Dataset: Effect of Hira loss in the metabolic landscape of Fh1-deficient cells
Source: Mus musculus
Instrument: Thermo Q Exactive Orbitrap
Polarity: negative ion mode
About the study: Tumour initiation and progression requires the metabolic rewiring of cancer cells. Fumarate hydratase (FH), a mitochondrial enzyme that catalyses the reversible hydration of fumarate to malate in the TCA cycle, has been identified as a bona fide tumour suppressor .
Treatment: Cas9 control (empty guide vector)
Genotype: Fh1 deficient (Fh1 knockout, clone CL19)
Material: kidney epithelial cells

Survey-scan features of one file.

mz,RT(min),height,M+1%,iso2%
350.041,10.68,1.1e5,-,-
173.958,10.68,9.3e4,-,-
278.001,10.68,7.7e4,-,-
195.906,10.68,6.9e4,-,-
377.143,10.68,6.6e4,-,-
175.061,10.70,1.6e5,-,-
232.925,10.70,1.4e5,-,-
670.176,10.70,7.9e4,-,-
304.116,10.72,5.9e5,16,-
243.063,10.72,3.3e5,-,-
344.006,10.72,1.4e5,-,-
262.071,10.72,1.1e5,-,-
208.935,10.72,7.9e4,-,-
329.063,10.72,7.4e4,-,-
194.906,10.74,4.8e5,-,-
254.883,10.74,2.8e5,-,-
252.885,10.74,2.5e5,-,-
235.954,10.74,1.6e5,-,-
141.003,10.74,1.4e5,-,-
83.014,10.74,9.3e4,-,-
481.125,10.74,8.4e4,-,-
272.884,10.74,7.7e4,-,-
421.036,10.76,1.2e5,-,-
145.124,10.76,1.2e5,-,-
265.084,10.76,1.2e5,-,-
315.110,10.76,8.2e4,-,-
103.999,10.78,8.5e5,-,-
423.034,10.78,1.3e5,-,-
294.180,10.78,9.3e4,-,-
140.011,10.78,8.4e4,-,-
474.148,10.80,6.6e5,21,-
160.062,10.80,3.7e5,-,-
305.997,10.80,2.2e5,-,-
132.036,10.80,1.6e5,-,-
383.974,10.80,1.4e5,-,-
268.740,10.80,1.1e5,-,-
88.040,10.82,7.0e5,-,-
125.900,10.82,1.8e5,-,-
96.977,10.82,1.8e5,-,-
266.742,10.82,1.0e5,-,-
181.072,10.82,1.0e5,-,-
580.123,10.82,9.1e4,-,-
341.110,10.84,3.3e5,17,-
404.106,10.84,2.9e5,-,-
114.020,10.84,2.4e5,-,-
221.067,10.84,7.8e4,-,-
115.004,10.86,4.2e5,-,-
291.084,10.86,2.7e5,-,-
71.014,10.86,1.7e5,-,-
272.055,10.86,1.4e5,-,-
122.033,10.86,1.0e5,-,-
329.031,10.88,1.0e5,-,-
132.026,10.88,9.2e4,-,-
133.027,10.88,8.3e4,-,-
159.030,10.90,2.9e5,-,-
342.084,10.90,1.1e5,-,-
187.025,10.90,1.1e5,-,-
137.025,10.90,7.5e4,-,-
396.167,10.90,7.4e4,-,-
189.077,10.91,1.2e5,-,-
98.974,10.91,8.5e4,-,-
131.072,10.91,6.7e4,-,-
349.121,10.93,2.6e5,-,-
196.073,10.93,2.1e5,-,-
219.164,10.93,9.0e4,-,-
264.161,10.93,7.6e4,-,-
343.092,10.95,4.5e5,11,-
489.144,10.95,2.6e5,19,-
427.126,10.95,1.8e5,-,-
278.001,10.95,7.0e4,-,-
152.012,10.97,6.8e5,-,-
766.110,10.97,1.7e5,-,-
210.078,10.97,7.5e4,-,-
226.049,10.99,3.5e5,-,-
95.962,10.99,1.3e5,-,-
180.952,10.99,8.4e4,-,-
72.009,10.99,6.9e4,-,-
168.043,11.01,7.6e5,-,-
382.551,11.01,4.4e5,29,-
283.106,11.01,2.1e5,19,-
200.070,11.01,1.7e5,-,-
548.193,11.01,1.5e5,-,-
122.985,11.03,8.8e5,-,-
112.041,11.03,6.7e5,-,-
228.065,11.03,5.3e5,-,-
296.039,11.03,4.2e5,-,-
365.126,11.03,1.5e5,-,-
242.080,11.03,1.1e5,-,-
186.041,11.03,7.5e4,-,-
229.060,11.03,7.3e4,-,-
576.214,11.03,7.2e4,-,-
258.922,11.03,7.1e4,-,-
173.009,11.05,6.3e5,-,-
280.036,11.05,4.9e5,-,-
111.009,11.05,2.5e5,-,-
74.025,11.05,2.0e5,-,-
181.015,11.05,1.2e5,-,-
449.108,11.05,9.6e4,-,-
104.035,11.07,7.0e5,-,-
218.013,11.07,3.8e5,-,-
125.900,11.07,2.2e5,-,-
154.037,11.07,2.0e5,-,-
138.980,11.07,1.1e5,-,-
183.083,11.07,1.0e5,-,-
444.200,11.07,9.7e4,-,-
199.134,11.07,8.0e4,-,-
225.065,11.09,6.9e5,-,-
246.064,11.09,1.3e5,-,-
225.077,11.11,1.2e5,-,-
238.128,11.11,1.2e5,-,-
240.144,11.11,1.1e5,-,-
329.125,11.13,4.1e5,20,-
127.052,11.13,1.4e5,-,-
211.062,11.13,1.1e5,-,-
294.180,11.13,1.0e5,-,-
103.999,11.15,8.1e5,-,-
243.028,11.15,4.0e5,-,-
284.099,11.15,3.1e5,-,-
370.082,11.15,3.0e5,-,-
224.024,11.15,2.7e5,-,-
545.189,11.15,2.0e5,-,-
298.115,11.15,1.5e5,-,-
215.093,11.15,1.4e5,-,-
99.056,11.15,1.1e5,-,-
135.030,11.15,1.0e5,-,-
192.014,11.15,8.7e4,-,-
331.073,11.15,8.0e4,-,-
280.104,11.17,2.8e5,-,-
164.036,11.17,2.0e5,-,-
725.253,11.17,1.6e5,-,-
146.028,11.17,1.5e5,-,-
174.077,11.17,1.1e5,-,-
214.049,11.17,8.6e4,-,-
131.046,11.17,6.7e4,-,-
78.959,11.18,8.8e5,-,-
84.009,11.18,7.5e5,-,-
242.052,11.18,6.2e5,-,-
167.997,11.18,4.5e5,-,-
321.088,11.18,3.1e5,-,-
325.126,11.18,3.1e5,-,-
125.025,11.18,2.3e5,-,-
288.084,11.18,1.9e5,-,-
185.057,11.18,1.8e5,-,-
88.988,11.18,1.6e5,-,-
369.121,11.18,1.6e5,-,-
418.173,11.18,1.5e5,-,-
249.055,11.18,1.2e5,-,-
386.183,11.18,1.1e5,-,-
390.145,11.18,1.1e5,-,-
188.057,11.18,1.0e5,-,-
307.167,11.18,9.4e4,-,-
202.073,11.18,9.0e4,-,-
473.240,11.18,8.1e4,-,-
194.119,11.18,8.1e4,-,-
460.168,11.18,7.7e4,-,-
191.129,11.18,7.2e4,-,-
260.981,11.20,8.6e5,-,-
222.062,11.20,8.2e5,10,-
349.162,11.20,7.0e5,17,-
547.170,11.20,6.1e5,20,-
269.090,11.20,5.4e5,-,-
363.099,11.20,4.4e5,-,-
78.919,11.20,3.4e5,-,-
80.917,11.20,3.1e5,-,-
362.123,11.20,3.1e5,-,-
274.105,11.20,3.0e5,-,-
278.982,11.20,2.9e5,-,-
555.156,11.20,2.6e5,-,-
141.020,11.20,2.6e5,-,-
154.028,11.20,2.1e5,-,-
141.003,11.20,1.8e5,-,-
91.778,11.20,1.7e5,-,-
156.031,11.20,1.6e5,-,-
311.114,11.20,1.4e5,-,-
573.211,11.20,1.1e5,-,-
471.080,11.20,1.1e5,-,-
84.045,11.20,1.1e5,-,-
564.168,11.20,9.8e4,-,-
457.138,11.20,9.7e4,-,-
334.126,11.20,8.6e4,-,-
384.106,11.20,8.5e4,-,-
311.169,11.20,8.0e4,-,-
141.067,11.20,8.0e4,-,-
82.030,11.20,7.9e4,-,-
301.130,11.20,7.8e4,-,-
317.001,11.20,7.5e4,-,-
80.012,11.20,7.3e4,-,-
317.125,11.20,6.9e4,-,-
360.012,11.22,7.8e5,-,-
351.071,11.22,7.4e5,13,-
282.034,11.22,6.3e5,-,-
174.947,11.22,6.2e5,-,-
304.062,11.22,5.4e5,-,-
166.015,11.22,5.0e5,-,-
445.083,11.22,4.2e5,-,-
122.025,11.22,4.2e5,-,-
113.025,11.22,4.1e5,-,-
265.149,11.22,4.0e5,-,-
157.014,11.22,3.1e5,-,-
417.189,11.22,2.8e5,32,-
221.013,11.22,2.7e5,-,-
438.985,11.22,2.5e5,-,-
201.038,11.22,2.4e5,-,-
205.053,11.22,2.3e5,-,-
487.101,11.22,1.9e5,-,-
554.159,11.22,1.9e5,-,-
546.174,11.22,1.8e5,-,-
444.087,11.22,1.7e5,-,-
225.062,11.22,1.7e5,-,-
401.077,11.22,1.6e5,-,-
363.075,11.22,1.6e5,-,-
239.078,11.22,1.5e5,-,-
124.008,11.22,1.4e5,-,-
242.104,11.22,1.2e5,-,-
263.039,11.22,1.2e5,-,-
110.985,11.22,9.6e4,-,-
253.033,11.22,8.1e4,-,-
144.030,11.22,7.9e4,-,-
291.049,11.22,7.4e4,-,-
308.099,11.22,7.1e4,-,-
305.938,11.22,6.8e4,-,-
352.998,11.24,4.1e5,-,-
354.994,11.24,2.5e5,-,-
310.130,11.24,1.8e5,-,-
177.041,11.24,1.7e5,-,-
244.120,11.24,1.4e5,-,-
191.057,11.24,1.2e5,-,-
185.093,11.24,1.0e5,-,-
172.062,11.24,9.2e4,-,-
204.056,11.24,9.2e4,-,-
230.974,11.24,8.7e4,-,-
95.976,11.24,7.7e4,-,-
212.963,11.26,4.9e5,-,-
326.962,11.26,3.7e5,-,-
478.091,11.26,2.9e5,-,-
300.050,11.26,2.6e5,-,-
129.033,11.26,2.3e5,-,-
253.050,11.26,2.0e5,-,-
356.993,11.26,1.7e5,-,-
273.157,11.26,1.6e5,-,-
291.084,11.26,1.3e5,-,-
170.102,11.26,1.3e5,-,-
155.002,11.26,1.2e5,-,-
381.104,11.26,9.9e4,-,-
299.015,11.26,9.6e4,-,-
258.983,11.28,7.7e5,-,-
183.975,11.28,7.5e5,-,-
193.036,11.28,5.3e5,-,-
134.047,11.28,3.9e5,-,-
117.014,11.28,1.4e5,-,-
511.125,11.28,1.1e5,-,-
188.093,11.28,1.0e5,-,-
170.046,11.28,7.0e4,-,-
127.040,11.30,1.1e5,-,-
315.109,11.30,9.2e4,-,-
261.984,11.30,8.5e4,-,-
117.015,11.32,3.3e5,-,-
171.041,11.32,1.2e5,-,-
120.046,11.32,7.4e4,-,-
171.030,11.32,7.2e4,-,-
99.022,11.32,6.6e4,-,-
271.105,11.34,5.7e5,-,-
120.013,11.34,2.4e5,-,-
125.900,11.34,2.1e5,-,-
166.023,11.34,1.2e5,-,-
158.054,11.34,1.1e5,-,-
94.993,11.34,1.1e5,-,-
444.199,11.34,7.1e4,-,-
99.009,11.36,9.2e5,-,-
169.066,11.36,7.1e4,-,-
186.041,11.36,6.7e4,-,-
208.935,11.38,8.4e4,-,-
323.029,11.40,5.1e5,12,-
133.014,11.40,4.1e5,-,-
117.015,11.40,3.2e5,-,-
154.948,11.40,2.2e5,-,-
235.954,11.40,1.8e5,-,-
558.066,11.40,1.4e5,-,-
173.958,11.40,1.1e5,-,-
163.025,11.40,8.3e4,-,-
126.905,11.40,7.9e4,-,-
176.818,11.40,7.9e4,-,-
174.955,11.40,7.8e4,-,-
229.036,11.40,7.4e4,-,-
260.089,11.40,7.2e4,-,-
172.025,11.42,4.8e5,-,-
103.004,11.42,4.1e5,-,-
221.183,11.42,2.2e5,-,-
250.008,11.42,7.1e4,-,-
274.105,11.44,3.5e5,-,-
251.004,11.44,2.7e5,-,-
328.982,11.44,1.9e5,-,-
103.040,11.44,1.2e5,-,-
388.001,11.44,8.1e4,-,-
185.057,11.44,7.0e4,-,-
342.957,11.45,5.0e5,-,-
402.924,11.45,2.7e5,-,-
420.934,11.45,2.0e5,-,-
325.945,11.45,1.8e5,-,-
407.123,11.45,1.2e5,-,-
409.015,11.45,1.2e5,-,-
446.092,11.45,1.2e5,-,-
173.009,11.45,1.1e5,-,-
234.914,11.45,1.1e5,-,-
326.943,11.45,9.8e4,-,-
248.966,11.45,7.4e4,-,-
386.004,11.45,7.0e4,-,-
224.763,11.45,6.9e4,-,-
228.958,11.47,6.2e5,-,-
341.005,11.47,2.0e5,-,-
317.028,11.47,1.8e5,-,-
360.017,11.47,1.7e5,-,-
313.045,11.47,1.6e5,-,-
218.013,11.47,1.3e5,-,-
247.968,11.47,1.2e5,-,-
354.060,11.47,1.1e5,-,-
219.164,11.47,9.6e4,-,-
398.956,11.49,4.7e5,-,-
268.917,11.49,2.4e5,-,-
461.161,11.49,1.4e5,-,-
326.935,11.49,9.4e4,-,-
380.946,11.49,8.6e4,-,-
266.968,11.49,8.4e4,-,-
371.039,11.49,7.4e4,-,-
132.868,11.49,7.2e4,-,-
309.006,11.51,3.6e5,-,-
96.960,11.51,1.3e5,-,-
201.017,11.51,9.2e4,-,-
315.013,11.53,6.0e5,10,-
192.018,11.53,5.9e5,-,-
710.050,11.53,1.4e5,-,-
194.997,11.53,1.2e5,-,-
393.096,11.53,1.1e5,-,-
380.028,11.53,8.4e4,-,-
789.142,11.53,8.1e4,-,-
839.092,11.53,7.6e4,-,-
158.926,11.53,6.7e4,-,-
628.058,11.55,3.1e5,19,-
151.521,11.55,2.9e5,-,-
684.053,11.55,2.5e5,-,-
232.011,11.55,2.1e5,-,-
421.066,11.55,1.7e5,-,-
120.981,11.55,1.4e5,-,-
817.112,11.55,1.2e5,-,-
421.117,11.55,1.1e5,-,-
288.007,11.55,1.1e5,-,-
517.114,11.55,7.7e4,-,-
198.992,11.57,1.7e5,-,-
344.977,11.59,1.8e5,-,-
210.008,11.59,7.0e4,-,-
125.900,11.61,1.8e5,-,-
224.791,11.61,7.0e4,-,-
260.089,11.65,7.4e5,10,-
233.078,11.65,6.0e5,-,-
107.050,11.65,1.0e5,-,-
396.958,11.65,8.0e4,-,-
198.955,11.69,1.7e5,-,-
205.036,11.69,6.6e4,-,-
355.042,11.71,2.3e5,-,-
203.057,11.71,1.4e5,-,-
201.966,11.71,7.9e4,-,-
220.793,11.71,6.6e4,-,-
199.970,11.73,9.2e5,-,-
83.266,11.73,4.2e5,-,-
78.958,11.73,2.6e5,-,-
306.990,11.73,2.5e5,-,-
667.128,11.73,1.1e5,-,-
437.034,11.73,7.2e4,-,-
80.917,11.74,3.5e5,-,-
125.900,11.74,1.6e5,-,-
411.037,11.74,1.4e5,-,-
78.956,11.74,1.3e5,-,-
347.040,11.74,1.0e5,-,-
544.149,11.74,6.9e4,-,-
315.110,11.74,6.8e4,-,-
585.003,11.74,6.7e4,-,-
178.816,11.76,1.3e5,-,-
412.075,11.76,1.1e5,-,-
245.104,11.76,1.0e5,-,-
222.792,11.76,9.6e4,-,-
216.088,11.76,9.0e4,-,-
377.024,11.76,7.2e4,-,-
140.987,11.76,6.8e4,-,-
202.073,11.76,6.7e4,-,-
129.092,11.78,9.1e5,-,-
103.999,11.78,8.5e5,-,-
76.970,11.78,3.6e5,-,-
231.028,11.78,2.3e5,-,-
173.958,11.78,2.1e5,-,-
96.977,11.78,1.7e5,-,-
154.037,11.78,1.5e5,-,-
245.068,11.78,1.2e5,-,-
206.047,11.78,1.2e5,-,-
192.912,11.78,1.0e5,-,-
143.916,11.78,7.5e4,-,-
135.030,11.78,7.0e4,-,-
116.929,11.80,6.5e5,-,-
154.948,11.80,4.0e5,-,-
235.954,11.80,3.2e5,-,-
146.046,11.80,2.8e5,-,-
